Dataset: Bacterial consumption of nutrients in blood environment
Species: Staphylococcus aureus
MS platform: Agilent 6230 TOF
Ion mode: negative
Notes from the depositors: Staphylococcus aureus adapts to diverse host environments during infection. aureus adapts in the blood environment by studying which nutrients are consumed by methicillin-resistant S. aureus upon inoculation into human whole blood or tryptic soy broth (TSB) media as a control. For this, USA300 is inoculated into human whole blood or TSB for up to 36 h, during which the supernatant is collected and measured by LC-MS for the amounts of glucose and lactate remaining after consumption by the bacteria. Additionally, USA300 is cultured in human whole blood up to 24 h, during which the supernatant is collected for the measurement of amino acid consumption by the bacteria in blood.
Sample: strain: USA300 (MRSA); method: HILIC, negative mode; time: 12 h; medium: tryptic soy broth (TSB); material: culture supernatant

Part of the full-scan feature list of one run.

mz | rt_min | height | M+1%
757.454 | 12.94 | 6.9e3 | -
1021.633 | 12.96 | 8.0e3 | -
399.238 | 12.96 | 5.8e3 | -
663.269 | 12.98 | 7.0e3 | -
1011.508 | 12.99 | 1.9e4 | 66
485.226 | 12.99 | 1.5e4 | 26
838.455 | 12.99 | 7.7e3 | 123
1033.489 | 13.01 | 1.3e4 | -
1091.453 | 13.01 | 5.2e3 | -
323.071 | 13.04 | 5.8e3 | -
94.011 | 13.04 | 5.1e3 | -
781.423 | 13.06 | 1.5e4 | 47
152.979 | 13.08 | 7.1e3 | -
153.973 | 13.08 | 5.7e3 | -
214.960 | 13.09 | 2.0e4 | -
885.504 | 13.09 | 6.8e3 | 60
757.446 | 13.11 | 3.7e4 | 43
280.937 | 13.11 | 1.4e4 | -
592.275 | 13.11 | 6.3e3 | 80
90.140 | 13.13 | 1.1e4 | -
622.285 | 13.14 | 7.5e3 | 43
196.943 | 13.16 | 2.5e4 | -
324.941 | 13.16 | 2.5e4 | -
246.960 | 13.16 | 2.3e4 | -
198.945 | 13.16 | 8.3e3 | -
232.939 | 13.16 | 6.3e3 | -
407.168 | 13.16 | 5.7e3 | -
212.963 | 13.18 | 1.8e4 | -
198.942 | 13.18 | 9.5e3 | -
222.984 | 13.18 | 7.3e3 | -
236.961 | 13.19 | 1.1e4 | -
103.975 | 13.21 | 7.0e3 | -
885.399 | 13.21 | 5.2e3 | 53
272.964 | 13.24 | 6.9e3 | -
134.891 | 13.26 | 3.0e4 | 15
291.942 | 13.26 | 8.9e3 | -
292.940 | 13.26 | 8.4e3 | -
298.926 | 13.26 | 8.0e3 | -
242.957 | 13.26 | 6.6e3 | -
252.988 | 13.26 | 5.4e3 | -
144.922 | 13.28 | 3.1e4 | -
186.917 | 13.31 | 6.1e3 | -
220.869 | 13.31 | 5.8e3 | -
246.926 | 13.33 | 2.6e4 | -
274.950 | 13.33 | 2.1e4 | 16
174.975 | 13.36 | 5.7e3 | -
296.905 | 13.38 | 1.3e4 | -
308.941 | 13.39 | 1.7e4 | -
264.938 | 13.39 | 1.4e4 | -
136.888 | 13.39 | 1.2e4 | 17
986.963 | 13.39 | 5.8e3 | 45
374.923 | 13.41 | 1.6e4 | -
168.948 | 13.41 | 1.6e4 | -
236.959 | 13.41 | 1.1e4 | -
985.462 | 13.41 | 7.4e3 | 123
314.930 | 13.43 | 7.0e3 | -
220.925 | 13.43 | 5.7e3 | -
154.908 | 13.44 | 6.8e3 | -
1050.982 | 13.48 | 8.1e3 | 109
222.902 | 13.48 | 6.3e3 | -
112.937 | 13.53 | 1.3e4 | -
111.872 | 13.54 | 8.2e3 | -
215.871 | 13.59 | 7.4e3 | -
1021.644 | 13.61 | 8.2e3 | -
154.906 | 13.61 | 7.0e3 | -
265.851 | 13.63 | 9.8e3 | -
298.911 | 13.63 | 7.3e3 | -
296.976 | 13.68 | 1.3e4 | -
261.813 | 13.68 | 6.3e3 | -
111.877 | 13.69 | 8.0e3 | -
358.927 | 13.71 | 1.8e4 | -
246.928 | 13.73 | 1.6e4 | -
154.904 | 13.73 | 6.5e3 | -
332.924 | 13.73 | 5.8e3 | -
296.908 | 13.74 | 1.3e4 | -
222.898 | 13.74 | 6.6e3 | -
1037.998 | 13.76 | 7.4e3 | -
153.867 | 13.78 | 1.2e4 | -
212.963 | 13.78 | 7.7e3 | -
267.848 | 13.78 | 7.0e3 | -
1021.624 | 13.81 | 7.9e3 | -
210.960 | 13.83 | 2.1e4 | -
163.896 | 13.83 | 8.8e3 | -
111.870 | 13.86 | 9.0e3 | -
198.948 | 13.88 | 5.5e3 | -
276.832 | 13.88 | 5.1e3 | -
286.864 | 13.91 | 5.8e3 | -
208.932 | 13.93 | 3.6e4 | -
357.030 | 13.96 | 8.2e3 | -
256.821 | 13.99 | 1.1e4 | -
301.834 | 14.03 | 5.5e3 | -
1022.785 | 14.04 | 5.1e3 | -
174.979 | 14.08 | 8.8e3 | -
270.951 | 14.08 | 8.6e3 | -
222.899 | 14.08 | 5.4e3 | -
157.864 | 14.08 | 5.4e3 | -
299.837 | 14.09 | 7.3e3 | -
288.944 | 14.11 | 7.8e3 | -
230.901 | 14.11 | 6.4e3 | -
252.983 | 14.14 | 7.2e3 | -
222.893 | 14.14 | 5.3e3 | -
209.833 | 14.18 | 1.4e4 | -
63.984 | 14.19 | 8.9e3 | -
112.937 | 14.21 | 1.2e4 | -
167.835 | 14.23 | 1.0e4 | -
253.827 | 14.23 | 8.7e3 | -
1037.997 | 14.23 | 6.9e3 | -
357.022 | 14.24 | 6.5e3 | -
357.029 | 14.26 | 8.0e3 | -
154.902 | 14.26 | 7.2e3 | -
132.921 | 14.29 | 9.8e3 | -
235.031 | 14.29 | 5.4e3 | -
156.014 | 14.29 | 5.2e3 | -
137.009 | 14.31 | 5.8e3 | -
90.138 | 14.36 | 1.1e4 | -
252.982 | 14.36 | 7.2e3 | -
169.833 | 14.44 | 1.3e4 | -
414.977 | 14.47 | 6.3e3 | -
111.873 | 14.49 | 8.8e3 | -
408.909 | 14.49 | 5.4e3 | -
171.831 | 14.52 | 1.1e4 | -
357.023 | 14.52 | 5.7e3 | -
364.899 | 14.54 | 5.3e3 | -
132.921 | 14.57 | 9.3e3 | -
168.950 | 14.59 | 5.9e3 | -
1021.635 | 14.61 | 7.8e3 | -
212.961 | 14.64 | 5.9e3 | -
414.971 | 14.66 | 5.4e3 | -
90.144 | 14.67 | 1.0e4 | -
154.897 | 14.67 | 6.8e3 | -
1037.983 | 14.71 | 7.8e3 | -
357.022 | 14.76 | 7.5e3 | -
201.801 | 14.76 | 5.3e3 | -
116.928 | 14.82 | 1.1e4 | -
168.948 | 14.89 | 5.6e3 | -
156.014 | 14.89 | 5.4e3 | -
1037.998 | 14.92 | 6.5e3 | -
135.970 | 14.94 | 2.9e4 | -
176.826 | 14.96 | 6.9e3 | -
237.979 | 15.06 | 7.3e3 | -
218.961 | 15.09 | 1.0e4 | -
346.891 | 15.09 | 6.1e3 | -
269.130 | 15.09 | 6.1e3 | -
357.919 | 15.09 | 5.2e3 | -
1022.557 | 15.12 | 6.1e3 | -
330.920 | 15.19 | 1.6e4 | -
357.022 | 15.19 | 6.3e3 | -
212.962 | 15.21 | 5.5e3 | -
270.803 | 15.21 | 5.1e3 | -
213.879 | 15.22 | 7.9e3 | -
414.972 | 15.22 | 6.0e3 | -
173.830 | 15.22 | 5.8e3 | -
1037.999 | 15.26 | 6.7e3 | -
1055.886 | 15.27 | 5.2e3 | -
422.994 | 15.29 | 5.3e3 | -
111.873 | 15.31 | 8.5e3 | -
324.941 | 15.34 | 7.0e3 | -
252.981 | 15.36 | 7.5e3 | -
357.015 | 15.36 | 5.8e3 | -
323.071 | 15.39 | 5.3e3 | -
158.845 | 15.41 | 3.1e4 | -
218.956 | 15.41 | 8.0e3 | -
408.907 | 15.41 | 5.8e3 | -
197.807 | 15.42 | 4.1e4 | -
259.815 | 15.42 | 4.0e4 | 9
199.804 | 15.42 | 2.1e4 | -
174.828 | 15.42 | 2.1e4 | -
90.144 | 15.42 | 1.1e4 | -
340.926 | 15.42 | 1.0e4 | -
155.866 | 15.42 | 9.1e3 | -
168.835 | 15.44 | 3.7e4 | -
195.810 | 15.44 | 3.3e4 | -
315.833 | 15.44 | 2.2e4 | 18
175.980 | 15.44 | 1.9e4 | -
258.818 | 15.44 | 1.0e4 | -
346.896 | 15.44 | 5.4e3 | -
235.032 | 15.44 | 5.1e3 | -
187.860 | 15.46 | 3.2e4 | -
238.858 | 15.46 | 2.1e4 | -
189.857 | 15.46 | 1.9e4 | -
240.854 | 15.46 | 1.4e4 | -
174.982 | 15.46 | 9.2e3 | -
239.828 | 15.47 | 1.0e4 | -
154.894 | 15.47 | 8.0e3 | -
424.904 | 15.47 | 5.8e3 | -
172.830 | 15.49 | 4.1e4 | -
1021.632 | 15.51 | 7.7e3 | -
107.993 | 15.52 | 5.3e3 | -
111.871 | 15.54 | 8.5e3 | -
112.937 | 15.56 | 1.2e4 | -
222.892 | 15.57 | 5.9e3 | -
357.133 | 15.61 | 6.6e3 | -
153.973 | 15.61 | 6.5e3 | -
57.976 | 15.64 | 1.5e4 | -
129.975 | 15.64 | 1.5e4 | -
204.969 | 15.64 | 8.1e3 | -
154.972 | 15.64 | 7.8e3 | -
154.897 | 15.64 | 7.3e3 | -
357.028 | 15.64 | 6.8e3 | -
286.027 | 15.66 | 5.8e3 | -
164.941 | 15.67 | 1.5e4 | -
298.896 | 15.67 | 6.0e3 | -
103.974 | 15.71 | 7.8e3 | -
168.948 | 15.71 | 6.9e3 | -
348.929 | 15.71 | 6.0e3 | -
90.142 | 15.72 | 1.1e4 | -
222.887 | 15.74 | 6.1e3 | -
212.964 | 15.74 | 5.2e3 | -
209.971 | 15.76 | 2.2e4 | -
230.900 | 15.76 | 8.4e3 | -
1038.001 | 15.79 | 7.1e3 | -
1021.631 | 15.81 | 8.1e3 | -
210.964 | 15.82 | 3.7e4 | -
308.935 | 15.82 | 6.6e3 | -
209.934 | 15.86 | 1.1e4 | -
222.892 | 15.86 | 5.5e3 | -
112.937 | 15.89 | 1.4e4 | -
346.894 | 15.89 | 7.1e3 | -
357.024 | 15.91 | 7.1e3 | -
358.927 | 15.92 | 1.8e4 | -
298.909 | 15.92 | 5.9e3 | -
235.031 | 15.94 | 6.5e3 | -
342.932 | 15.96 | 7.1e3 | -
314.924 | 15.97 | 7.7e3 | -
296.905 | 16.01 | 1.1e4 | -
176.826 | 16.01 | 5.4e3 | -
348.920 | 16.06 | 6.1e3 | -
299.837 | 16.06 | 5.2e3 | -
155.869 | 16.07 | 5.2e3 | -
357.022 | 16.09 | 5.9e3 | -
212.926 | 16.12 | 5.5e3 | -
414.972 | 16.17 | 6.6e3 | -
154.895 | 16.19 | 7.7e3 | -
357.016 | 16.22 | 6.2e3 | -
112.937 | 16.24 | 1.4e4 | -
272.954 | 16.24 | 6.7e3 | -
308.936 | 16.26 | 5.5e3 | -
239.829 | 16.32 | 9.0e3 | -
111.873 | 16.37 | 8.5e3 | -
348.919 | 16.41 | 6.5e3 | -
212.928 | 16.42 | 5.5e3 | -
162.909 | 16.46 | 2.4e4 | -
298.903 | 16.46 | 6.2e3 | -
1037.995 | 16.47 | 7.6e3 | -
211.931 | 16.47 | 6.4e3 | -
164.935 | 16.52 | 9.4e3 | -
348.927 | 16.52 | 7.7e3 | -
124.992 | 16.52 | 6.3e3 | -
280.938 | 16.56 | 6.1e3 | -
270.800 | 16.59 | 6.3e3 | -
90.137 | 16.61 | 1.1e4 | -
111.870 | 16.61 | 7.9e3 | -
212.845 | 16.62 | 6.1e3 | -
239.831 | 16.67 | 7.8e3 | -
289.948 | 16.67 | 5.6e3 | -
298.899 | 16.67 | 5.2e3 | -
240.953 | 16.71 | 6.8e3 | -
212.928 | 16.77 | 6.2e3 | -
280.832 | 16.77 | 5.5e3 | -
235.032 | 16.77 | 5.3e3 | -
240.958 | 16.79 | 6.4e3 | -
154.892 | 16.81 | 7.4e3 | -
333.080 | 17.01 | 5.2e3 | -
366.917 | 17.06 | 6.1e3 | -
298.903 | 17.09 | 5.1e3 | -
222.879 | 17.11 | 5.1e3 | -
240.957 | 17.14 | 5.3e3 | -
90.144 | 17.19 | 9.7e3 | -
212.841 | 17.21 | 5.5e3 | -
272.953 | 17.26 | 6.9e3 | -
357.011 | 17.26 | 6.7e3 | -
365.032 | 17.29 | 5.6e3 | -
296.903 | 17.31 | 8.7e3 | -
348.925 | 17.31 | 6.9e3 | 28
185.862 | 17.37 | 5.5e3 | -
222.877 | 17.39 | 5.3e3 | -
286.861 | 17.47 | 8.5e3 | -
90.141 | 17.54 | 1.1e4 | -
154.891 | 17.57 | 7.9e3 | -
212.843 | 17.57 | 5.4e3 | -
240.957 | 17.72 | 6.2e3 | -
111.872 | 17.74 | 8.3e3 | -
357.008 | 17.76 | 5.7e3 | -
154.886 | 17.77 | 8.1e3 | -
222.875 | 17.82 | 5.9e3 | -
185.862 | 17.84 | 5.8e3 | -
236.960 | 17.97 | 1.2e4 | -
154.889 | 17.97 | 8.2e3 | -
239.829 | 17.99 | 9.6e3 | -
170.865 | 18.02 | 1.5e4 | -
1038.000 | 18.04 | 7.7e3 | -
194.938 | 18.06 | 5.2e3 | -
357.012 | 18.09 | 6.3e3 | -
154.890 | 18.19 | 7.4e3 | -
154.885 | 18.26 | 7.7e3 | -
280.831 | 18.26 | 5.6e3 | -
111.870 | 18.27 | 8.5e3 | -
357.009 | 18.31 | 6.9e3 | -
194.937 | 18.31 | 5.1e3 | -
296.908 | 18.39 | 7.5e3 | -
357.005 | 18.50 | 6.3e3 | -
346.899 | 18.50 | 5.2e3 | -
357.010 | 18.60 | 6.4e3 | -
90.138 | 18.67 | 9.9e3 | -
298.898 | 18.69 | 5.2e3 | -
1021.626 | 18.77 | 7.9e3 | -
185.862 | 18.84 | 5.7e3 | -
212.841 | 18.84 | 5.4e3 | -
63.985 | 18.85 | 8.9e3 | -
211.932 | 18.89 | 6.2e3 | -
111.873 | 18.90 | 8.6e3 | -
212.846 | 18.94 | 5.8e3 | -
212.928 | 18.97 | 5.8e3 | -
222.874 | 19.02 | 5.6e3 | -
296.907 | 19.04 | 8.8e3 | -
357.007 | 19.04 | 6.7e3 | -
222.878 | 19.09 | 5.2e3 | -
90.142 | 19.14 | 1.0e4 | -
1021.614 | 19.17 | 8.0e3 | -
239.829 | 19.19 | 9.5e3 | -
212.842 | 19.25 | 5.2e3 | -
154.888 | 19.34 | 7.9e3 | -
366.918 | 19.44 | 7.0e3 | -
357.010 | 19.44 | 5.5e3 | -
1022.786 | 19.47 | 5.6e3 | -
289.947 | 19.47 | 5.4e3 | -
212.928 | 19.49 | 6.4e3 | -
111.875 | 19.52 | 8.3e3 | -
1038.000 | 19.55 | 6.4e3 | -
1021.643 | 19.57 | 8.2e3 | -
489.017 | 19.59 | 5.2e3 | -
280.830 | 19.60 | 6.1e3 | -
90.140 | 19.65 | 1.0e4 | -
266.803 | 19.69 | 6.1e3 | -
211.934 | 19.74 | 5.8e3 | -
314.923 | 19.75 | 5.1e3 | -
90.138 | 19.77 | 1.1e4 | -
90.147 | 19.79 | 1.0e4 | -
185.862 | 19.79 | 5.2e3 | -
357.008 | 19.80 | 6.4e3 | -
298.898 | 19.82 | 5.4e3 | -
239.830 | 19.95 | 7.8e3 | -
154.886 | 19.97 | 7.5e3 | -
90.134 | 20.00 | 1.0e4 | -
1021.634 | 20.00 | 8.2e3 | -
111.865 | 20.05 | 8.6e3 | -
1038.003 | 20.09 | 6.6e3 | -
280.831 | 20.10 | 5.1e3 | -
211.931 | 20.12 | 7.6e3 | -
366.921 | 20.22 | 6.6e3 | -
296.908 | 20.24 | 6.3e3 | -
172.860 | 20.29 | 9.6e3 | -
222.878 | 20.34 | 5.5e3 | -
357.006 | 20.35 | 7.1e3 | -
90.144 | 20.37 | 1.1e4 | -
366.914 | 20.39 | 5.6e3 | -
270.801 | 20.47 | 5.6e3 | -
1021.632 | 20.52 | 8.2e3 | -
1038.001 | 20.52 | 8.1e3 | -
346.897 | 20.55 | 5.2e3 | -
212.928 | 20.57 | 5.4e3 | -
346.902 | 20.64 | 5.7e3 | -
289.944 | 20.72 | 5.2e3 | -
366.921 | 20.75 | 7.1e3 | -
1021.645 | 20.77 | 8.2e3 | -
346.896 | 20.79 | 5.4e3 | -
489.013 | 20.85 | 5.3e3 | -
1022.784 | 20.87 | 5.8e3 | -
289.945 | 20.89 | 5.5e3 | -
212.928 | 20.92 | 5.8e3 | -
185.862 | 20.92 | 5.2e3 | -
289.947 | 21.04 | 5.6e3 | -
280.830 | 21.05 | 5.7e3 | -
211.931 | 21.10 | 7.7e3 | -
289.945 | 21.10 | 5.2e3 | -
212.928 | 21.15 | 6.0e3 | -
212.842 | 21.17 | 6.2e3 | -
239.829 | 21.19 | 9.6e3 | -
222.874 | 21.24 | 5.9e3 | -
357.004 | 21.25 | 6.1e3 | -
296.904 | 21.30 | 7.5e3 | -
111.868 | 21.32 | 7.9e3 | -
90.146 | 21.34 | 9.7e3 | -
210.964 | 21.37 | 3.7e4 | -
1021.637 | 21.37 | 8.1e3 | -
289.945 | 21.37 | 5.3e3 | -
366.917 | 21.39 | 7.0e3 | -
357.009 | 21.42 | 6.1e3 | -
346.899 | 21.47 | 5.5e3 | -
170.865 | 21.49 | 1.2e4 | -
489.021 | 21.49 | 5.9e3 | 28
90.139 | 21.64 | 1.0e4 | -
366.918 | 21.64 | 6.6e3 | -
111.871 | 21.65 | 8.7e3 | -
212.931 | 21.70 | 6.4e3 | -
366.920 | 21.75 | 7.6e3 | 26
289.947 | 21.82 | 5.6e3 | -
1038.007 | 21.87 | 6.8e3 | -
174.979 | 21.97 | 5.2e3 | -
210.965 | 22.09 | 3.7e4 | -
